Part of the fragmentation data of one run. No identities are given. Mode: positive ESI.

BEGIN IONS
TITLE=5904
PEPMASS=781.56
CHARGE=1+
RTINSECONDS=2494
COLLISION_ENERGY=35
378.33 4
393.64 6
500.38 16
502.32 8
518.61 15
521.20 5
537.71 4
553.72 57
576.27 7
597.41 100
598.10 5
607.25 9
609.46 4
610.48 9
652.31 7
666.45 7
669.47 15
698.17 4
720.13 8
744.50 10
761.38 6
762.58 5
END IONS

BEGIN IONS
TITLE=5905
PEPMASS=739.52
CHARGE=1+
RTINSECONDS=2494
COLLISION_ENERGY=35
597.45 100
598.51 39
599.61 8
627.46 3
END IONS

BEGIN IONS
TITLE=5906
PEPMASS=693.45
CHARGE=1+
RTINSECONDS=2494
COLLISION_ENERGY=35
317.34 3
522.63 2
595.55 100
596.62 18
613.50 2
675.46 4
END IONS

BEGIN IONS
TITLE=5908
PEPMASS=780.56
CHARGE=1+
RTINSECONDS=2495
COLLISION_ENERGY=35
299.12 14
457.13 11
496.58 33
500.41 100
502.39 42
506.72 27
520.67 22
545.38 14
553.46 43
590.66 12
606.47 13
616.77 24
639.23 30
649.31 12
651.66 37
666.45 13
667.37 56
697.08 25
744.27 18
745.50 13
760.27 40
761.44 61
END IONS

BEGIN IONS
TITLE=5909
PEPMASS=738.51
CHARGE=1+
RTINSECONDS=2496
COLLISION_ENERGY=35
595.52 7
597.47 100
598.51 27
END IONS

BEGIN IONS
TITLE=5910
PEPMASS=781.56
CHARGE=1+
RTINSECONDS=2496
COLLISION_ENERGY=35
315.50 5
373.03 7
380.41 5
417.13 4
469.58 4
499.21 4
500.12 7
501.40 4
502.36 14
518.49 8
520.14 16
521.32 6
534.14 6
553.82 12
577.52 6
597.43 100
599.54 9
638.42 14
668.69 8
761.46 9
763.35 5
764.53 5
END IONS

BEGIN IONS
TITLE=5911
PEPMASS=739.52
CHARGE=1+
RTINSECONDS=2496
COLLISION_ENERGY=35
597.47 100
598.52 41
599.49 7
627.36 3
END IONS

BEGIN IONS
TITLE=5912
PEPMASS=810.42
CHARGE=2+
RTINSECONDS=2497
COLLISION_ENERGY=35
665.82 8
666.57 9
680.09 60
681.08 13
722.56 10
723.53 6
727.71 7
728.66 3
736.64 100
737.60 18
787.90 10
788.63 12
793.59 10
994.62 4
995.58 3
1065.54 10
1066.62 5
1164.60 24
1165.65 12
1166.60 3
1221.59 10
1222.66 5
END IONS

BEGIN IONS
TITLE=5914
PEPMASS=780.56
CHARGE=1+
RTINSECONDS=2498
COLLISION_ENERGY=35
345.19 27
377.11 33
400.90 37
404.30 61
455.74 30
493.47 75
500.65 100
501.82 41
502.63 53
553.69 93
566.52 30
577.99 54
590.53 32
597.73 28
598.47 69
629.50 27
640.91 38
651.60 38
667.41 29
669.76 41
737.10 67
745.58 37
END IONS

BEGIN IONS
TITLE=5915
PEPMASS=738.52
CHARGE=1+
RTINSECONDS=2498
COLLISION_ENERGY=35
595.55 11
596.92 18
597.54 100
598.57 30
END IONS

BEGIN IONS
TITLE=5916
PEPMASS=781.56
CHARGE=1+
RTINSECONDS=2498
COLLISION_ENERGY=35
353.55 3
438.31 2
481.17 3
484.08 6
495.25 4
500.40 7
502.43 20
595.74 16
597.57 100
609.65 10
641.64 3
651.68 2
663.49 2
669.55 4
681.84 2
727.19 3
743.08 2
745.06 3
762.71 19
764.51 4
END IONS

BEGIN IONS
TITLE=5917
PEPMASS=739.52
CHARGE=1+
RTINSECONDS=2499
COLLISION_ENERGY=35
597.50 100
598.53 39
599.47 8
627.60 2
END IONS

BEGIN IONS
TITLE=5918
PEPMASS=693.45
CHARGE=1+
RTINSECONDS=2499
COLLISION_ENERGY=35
243.31 2
317.41 5
335.43 2
521.47 4
577.58 3
595.52 100
596.51 30
613.51 3
675.47 4
END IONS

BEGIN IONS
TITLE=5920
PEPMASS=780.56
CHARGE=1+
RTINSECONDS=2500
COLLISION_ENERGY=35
233.10 30
332.47 57
425.49 32
500.39 100
502.48 77
518.55 68
519.45 35
520.39 86
597.81 80
598.95 35
601.67 34
602.45 31
668.49 89
669.23 30
682.63 35
696.21 50
697.73 33
711.21 33
719.30 31
744.65 55
754.99 68
760.26 66
END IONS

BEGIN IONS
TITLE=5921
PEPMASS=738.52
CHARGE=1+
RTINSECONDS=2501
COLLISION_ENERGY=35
595.51 10
597.47 100
598.51 29
END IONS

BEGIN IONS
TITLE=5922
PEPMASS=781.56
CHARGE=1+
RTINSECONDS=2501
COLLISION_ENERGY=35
448.26 6
486.69 9
501.28 6
502.45 11
503.58 9
518.48 4
520.04 10
554.19 14
559.40 4
595.38 20
597.49 100
602.72 4
610.58 7
637.99 10
641.68 7
667.52 9
668.44 9
684.47 4
734.41 5
738.93 6
761.51 8
763.47 6
END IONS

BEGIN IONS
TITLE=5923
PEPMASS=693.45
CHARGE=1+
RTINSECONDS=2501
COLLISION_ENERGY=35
243.31 3
315.39 2
317.37 4
521.45 3
539.60 2
595.46 100
596.54 24
675.38 4
676.46 2
END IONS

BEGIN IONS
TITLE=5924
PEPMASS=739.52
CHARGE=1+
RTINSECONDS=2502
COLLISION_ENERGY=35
597.47 100
598.48 34
599.55 8
627.44 3
END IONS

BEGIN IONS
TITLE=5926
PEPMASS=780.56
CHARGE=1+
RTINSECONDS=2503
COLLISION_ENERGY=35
282.30 12
301.29 12
425.10 16
467.32 17
500.42 32
502.36 100
573.31 16
597.63 17
598.63 43
601.62 35
656.04 13
669.35 21
681.43 13
699.99 13
710.07 12
725.41 18
737.46 14
743.64 13
746.43 13
760.46 15
761.70 28
762.44 35
END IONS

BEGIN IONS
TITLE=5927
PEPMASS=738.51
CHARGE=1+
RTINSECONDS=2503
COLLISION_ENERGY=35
595.49 16
596.66 12
597.52 100
598.59 38
END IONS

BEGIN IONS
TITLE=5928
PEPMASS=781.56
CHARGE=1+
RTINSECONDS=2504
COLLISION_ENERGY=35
322.26 5
329.48 5
385.11 3
484.66 4
500.54 15
501.94 9
502.61 8
503.51 6
518.46 3
519.31 3
520.19 9
522.39 6
553.37 24
554.12 8
589.79 4
597.54 100
599.27 4
609.35 7
641.73 3
722.59 3
761.47 15
762.35 7
END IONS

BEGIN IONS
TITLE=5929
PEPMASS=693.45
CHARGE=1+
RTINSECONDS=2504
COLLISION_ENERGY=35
317.36 5
521.49 2
595.50 100
596.61 25
613.61 3
675.42 5
END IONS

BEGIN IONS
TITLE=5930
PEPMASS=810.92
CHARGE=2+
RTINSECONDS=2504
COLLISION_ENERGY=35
665.88 11
666.69 9
679.78 30
680.50 34
681.43 4
722.60 17
723.54 3
728.05 3
736.60 100
737.64 19
787.99 9
788.59 6
793.18 7
994.52 4
1065.48 8
1066.50 3
1164.64 16
1165.63 10
1166.69 4
1221.65 9
1222.67 6
1223.64 3
END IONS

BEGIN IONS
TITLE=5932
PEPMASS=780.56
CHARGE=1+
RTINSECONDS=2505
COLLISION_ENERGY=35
276.23 22
335.40 58
500.43 76
501.34 46
502.47 100
518.21 45
520.50 41
521.55 30
549.65 60
596.88 21
597.61 43
598.67 37
618.45 21
635.49 21
647.01 24
668.43 42
673.04 29
698.55 21
700.82 21
711.48 29
760.15 31
761.47 58
END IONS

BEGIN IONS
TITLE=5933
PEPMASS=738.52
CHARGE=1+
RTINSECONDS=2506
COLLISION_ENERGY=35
595.45 14
597.42 100
598.48 32
END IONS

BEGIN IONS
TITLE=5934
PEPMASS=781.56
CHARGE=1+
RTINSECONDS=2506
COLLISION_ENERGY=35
283.37 3
385.31 4
425.50 4
493.66 6
500.59 6
502.25 6
518.28 8
520.44 9
533.49 3
595.65 7
597.53 100
599.60 3
601.12 5
608.68 3
668.29 3
680.19 3
712.28 8
721.21 3
727.79 5
731.47 6
744.51 4
762.84 14
END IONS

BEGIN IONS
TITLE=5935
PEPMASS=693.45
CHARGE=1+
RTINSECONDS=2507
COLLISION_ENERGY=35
317.19 2
521.50 3
595.47 100
596.59 23
613.53 4
675.42 4
END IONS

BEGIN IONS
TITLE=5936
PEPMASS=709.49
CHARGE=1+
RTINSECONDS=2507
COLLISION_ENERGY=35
317.30 4
595.47 35
596.65 15
597.53 100
598.58 23
611.47 3
691.54 3
693.54 3
END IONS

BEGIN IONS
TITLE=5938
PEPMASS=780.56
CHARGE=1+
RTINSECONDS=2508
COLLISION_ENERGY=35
363.31 8
441.24 12
447.55 11
500.53 39
502.51 40
520.31 8
534.00 12
553.56 100
591.83 14
621.13 8
651.54 46
667.55 18
669.77 14
675.79 10
683.40 13
714.57 10
715.59 14
725.31 27
726.21 15
760.44 60
761.49 13
762.34 33
END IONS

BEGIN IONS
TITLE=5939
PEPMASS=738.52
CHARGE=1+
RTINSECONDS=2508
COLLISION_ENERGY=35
595.44 18
596.82 22
597.54 100
598.62 34
END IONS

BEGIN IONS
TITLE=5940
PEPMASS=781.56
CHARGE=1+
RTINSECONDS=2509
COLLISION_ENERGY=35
317.64 5
319.35 10
502.42 12
505.66 7
508.67 4
518.06 7
529.04 4
553.54 7
554.32 5
595.36 4
597.42 100
598.57 8
605.38 3
614.00 4
641.10 12
649.69 13
681.23 5
681.98 3
683.72 11
697.85 6
729.57 6
763.22 13
END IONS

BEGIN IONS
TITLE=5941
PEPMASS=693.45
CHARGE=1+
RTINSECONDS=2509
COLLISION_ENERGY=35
315.34 2
317.39 2
503.51 2
521.50 3
539.56 2
577.46 2
595.48 100
596.61 22
675.38 5
END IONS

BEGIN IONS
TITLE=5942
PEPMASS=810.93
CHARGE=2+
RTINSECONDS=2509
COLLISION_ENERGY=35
666.20 28
680.12 90
680.88 15
681.55 8
722.65 25
727.75 7
728.74 5
736.39 100
737.08 93
738.03 11
788.11 23
789.13 7
792.78 5
793.54 12
994.44 6
1065.56 13
1066.59 5
1164.62 29
1165.60 14
1166.62 8
1221.62 12
1222.79 10
END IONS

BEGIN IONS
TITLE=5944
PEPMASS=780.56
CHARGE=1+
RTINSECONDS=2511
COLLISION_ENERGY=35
375.94 24
379.06 23
473.58 20
493.20 21
500.38 77
501.81 52
502.53 100
518.54 22
533.96 26
538.44 25
597.62 50
608.08 40
651.43 53
665.36 24
666.44 21
667.43 51
703.36 27
749.47 19
760.30 69
761.52 27
762.27 46
763.59 67
END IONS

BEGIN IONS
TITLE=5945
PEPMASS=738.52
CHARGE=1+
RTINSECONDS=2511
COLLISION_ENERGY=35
595.49 22
596.74 14
597.50 100
598.55 32
END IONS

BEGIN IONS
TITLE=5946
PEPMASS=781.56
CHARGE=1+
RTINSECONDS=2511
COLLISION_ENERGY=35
282.53 5
406.31 7
430.18 4
499.62 8
500.42 27
501.38 5
502.33 15
518.44 6
520.21 6
521.39 8
553.65 5
561.28 5
595.53 12
597.45 100
600.33 5
609.49 6
667.53 5
669.58 7
681.57 7
683.62 6
746.72 6
764.73 4
END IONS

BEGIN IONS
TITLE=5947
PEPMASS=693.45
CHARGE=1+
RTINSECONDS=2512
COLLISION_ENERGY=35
317.31 4
521.50 3
577.66 3
595.47 100
596.55 24
613.53 3
614.59 3
675.41 3
END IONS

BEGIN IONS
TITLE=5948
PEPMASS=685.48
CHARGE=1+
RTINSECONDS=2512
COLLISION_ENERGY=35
313.45 3
317.38 14
545.59 9
570.82 2
571.50 15
572.52 31
573.48 100
574.49 5
665.71 2
666.58 3
END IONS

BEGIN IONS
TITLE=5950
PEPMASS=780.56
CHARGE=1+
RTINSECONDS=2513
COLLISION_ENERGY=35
235.34 15
319.55 12
335.37 37
418.02 16
501.35 14
502.50 100
504.86 14
520.46 41
553.28 21
597.45 63
603.41 22
609.41 12
631.97 22
636.50 12
667.68 21
669.65 24
697.76 12
745.14 23
760.15 44
761.56 47
762.60 29
763.22 22
END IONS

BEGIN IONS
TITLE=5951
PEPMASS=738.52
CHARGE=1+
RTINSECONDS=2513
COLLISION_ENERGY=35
595.46 30
596.90 36
597.56 100
598.61 39
END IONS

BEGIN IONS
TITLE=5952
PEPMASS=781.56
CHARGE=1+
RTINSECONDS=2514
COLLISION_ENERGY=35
443.30 3
444.73 7
493.51 3
499.42 4
500.29 6
502.61 6
518.43 19
520.46 13
522.71 5
553.39 6
589.09 4
595.51 3
597.51 100
599.52 3
601.80 3
617.60 3
661.57 3
669.34 9
690.34 4
746.79 4
761.58 5
763.73 4
END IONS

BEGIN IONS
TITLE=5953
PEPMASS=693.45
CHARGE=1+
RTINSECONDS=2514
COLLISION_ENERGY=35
317.25 3
335.32 2
595.47 100
596.50 22
613.61 3
675.36 5
END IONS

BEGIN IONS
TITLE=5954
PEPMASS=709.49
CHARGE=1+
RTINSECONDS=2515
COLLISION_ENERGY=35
317.39 2
595.53 40
596.76 26
597.57 100
598.60 30
611.42 3
693.51 6
END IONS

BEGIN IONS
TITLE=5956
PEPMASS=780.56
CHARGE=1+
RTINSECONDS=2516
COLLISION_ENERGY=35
240.26 36
253.24 20
350.34 24
376.12 30
442.20 24
485.33 31
500.46 92
502.49 100
508.74 26
520.05 20
520.95 27
548.51 58
575.46 18
650.33 18
655.71 19
681.95 19
686.50 31
725.70 31
735.27 28
742.89 45
760.48 32
763.60 17
END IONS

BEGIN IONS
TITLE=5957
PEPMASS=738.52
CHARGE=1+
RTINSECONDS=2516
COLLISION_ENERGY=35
595.50 36
596.71 30
597.53 100
598.46 38
END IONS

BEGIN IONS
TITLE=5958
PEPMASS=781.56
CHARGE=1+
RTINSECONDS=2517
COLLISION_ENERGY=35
319.56 8
385.58 8
453.16 8
500.34 13
502.38 32
518.59 17
519.73 13
520.69 9
553.39 20
554.01 31
571.23 9
595.58 14
597.45 100
622.63 7
624.13 8
637.81 7
667.43 6
669.50 8
761.54 8
762.36 12
763.73 14
764.37 13
END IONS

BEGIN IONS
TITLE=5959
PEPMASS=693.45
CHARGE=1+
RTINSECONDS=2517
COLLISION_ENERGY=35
317.37 6
521.46 4
577.70 3
595.47 100
596.56 25
613.72 3
END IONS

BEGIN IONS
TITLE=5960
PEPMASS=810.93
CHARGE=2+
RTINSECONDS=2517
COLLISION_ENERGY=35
308.23 7
666.14 36
667.14 7
671.51 8
680.13 99
681.16 21
722.68 37
727.78 13
736.37 100
736.97 80
737.58 37
788.17 36
789.27 9
793.10 10
794.20 7
1065.60 17
1066.51 7
1164.56 36
1165.58 24
1166.70 6
1221.67 15
1222.67 9
END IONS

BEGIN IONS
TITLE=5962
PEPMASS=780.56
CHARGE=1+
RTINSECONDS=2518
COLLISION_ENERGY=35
309.32 59
320.15 64
376.78 73
432.92 74
500.34 61
502.49 100
518.33 75
520.40 63
553.38 49
597.27 72
649.36 66
650.49 40
651.34 49
663.26 39
666.22 78
700.60 45
708.83 74
709.48 39
760.29 73
761.14 87
762.30 93
763.23 61
END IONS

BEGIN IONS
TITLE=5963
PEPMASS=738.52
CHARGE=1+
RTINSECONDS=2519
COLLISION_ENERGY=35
595.44 34
596.50 17
597.52 100
598.59 34
END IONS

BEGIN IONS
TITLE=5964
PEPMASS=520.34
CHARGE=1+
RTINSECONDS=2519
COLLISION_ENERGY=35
184.11 50
185.18 3
502.42 100
503.46 22
END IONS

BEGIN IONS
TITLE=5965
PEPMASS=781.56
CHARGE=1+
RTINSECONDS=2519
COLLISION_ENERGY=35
281.49 4
313.42 5
465.29 4
479.27 3
500.35 4
518.42 8
520.41 7
539.63 4
553.55 20
597.59 100
599.50 3
607.93 3
637.49 3
651.48 3
667.62 6
681.71 4
699.72 10
701.72 3
721.17 5
745.49 7
746.33 3
763.57 7
END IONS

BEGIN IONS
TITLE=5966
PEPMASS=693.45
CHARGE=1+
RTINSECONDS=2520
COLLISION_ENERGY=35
317.27 4
335.38 2
337.40 2
521.35 4
577.63 2
595.53 100
596.51 25
613.63 4
614.63 2
675.52 3
END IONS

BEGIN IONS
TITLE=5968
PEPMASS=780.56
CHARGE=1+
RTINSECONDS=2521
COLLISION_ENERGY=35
442.40 29
495.31 33
500.23 84
502.46 28
503.45 22
507.63 26
518.49 25
519.86 59
521.39 52
553.41 100
582.82 32
633.49 37
637.34 70
668.74 36
691.05 25
700.52 21
727.72 28
743.41 49
744.19 45
746.36 33
760.74 42
761.54 45
END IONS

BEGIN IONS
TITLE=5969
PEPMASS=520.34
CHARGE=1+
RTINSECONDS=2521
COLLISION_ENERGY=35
184.09 41
185.09 3
502.44 100
503.52 21
END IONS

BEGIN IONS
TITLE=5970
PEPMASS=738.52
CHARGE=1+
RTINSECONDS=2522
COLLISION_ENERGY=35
595.48 52
596.64 25
597.52 100
598.50 38
END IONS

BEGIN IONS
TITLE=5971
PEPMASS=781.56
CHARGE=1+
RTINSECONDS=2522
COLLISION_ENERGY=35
379.33 5
499.77 7
500.39 29
501.43 10
502.45 17
503.38 7
518.27 12
520.42 8
553.70 12
581.35 7
597.56 100
599.70 7
634.55 7
639.77 11
667.52 9
668.45 7
669.73 5
702.21 5
745.49 9
759.11 15
762.55 14
764.38 13
END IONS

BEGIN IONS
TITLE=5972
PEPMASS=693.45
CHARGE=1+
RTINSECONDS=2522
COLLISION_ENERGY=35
317.32 5
521.55 3
539.49 2
577.51 2
595.47 100
596.59 23
613.56 4
675.48 4
END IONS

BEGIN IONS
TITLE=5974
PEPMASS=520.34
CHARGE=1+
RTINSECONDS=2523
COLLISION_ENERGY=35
184.08 44
185.14 2
502.39 100
503.35 24
END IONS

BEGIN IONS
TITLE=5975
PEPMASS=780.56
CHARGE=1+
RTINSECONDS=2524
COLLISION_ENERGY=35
332.27 37
378.04 34
396.44 24
457.71 87
500.39 100
501.44 35
502.13 41
503.47 28
518.44 36
520.12 75
553.52 38
582.70 27
597.49 72
658.36 40
666.53 31
667.37 46
669.54 33
681.48 33
742.98 27
744.67 45
760.39 44
763.92 30
END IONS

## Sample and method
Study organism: Glycine max
Mass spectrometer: LTQ-FT (Thermo Fisher Scientific)
Run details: organism: Glycine max; tissue: green seed; cultivar: Tanbakuro
Title: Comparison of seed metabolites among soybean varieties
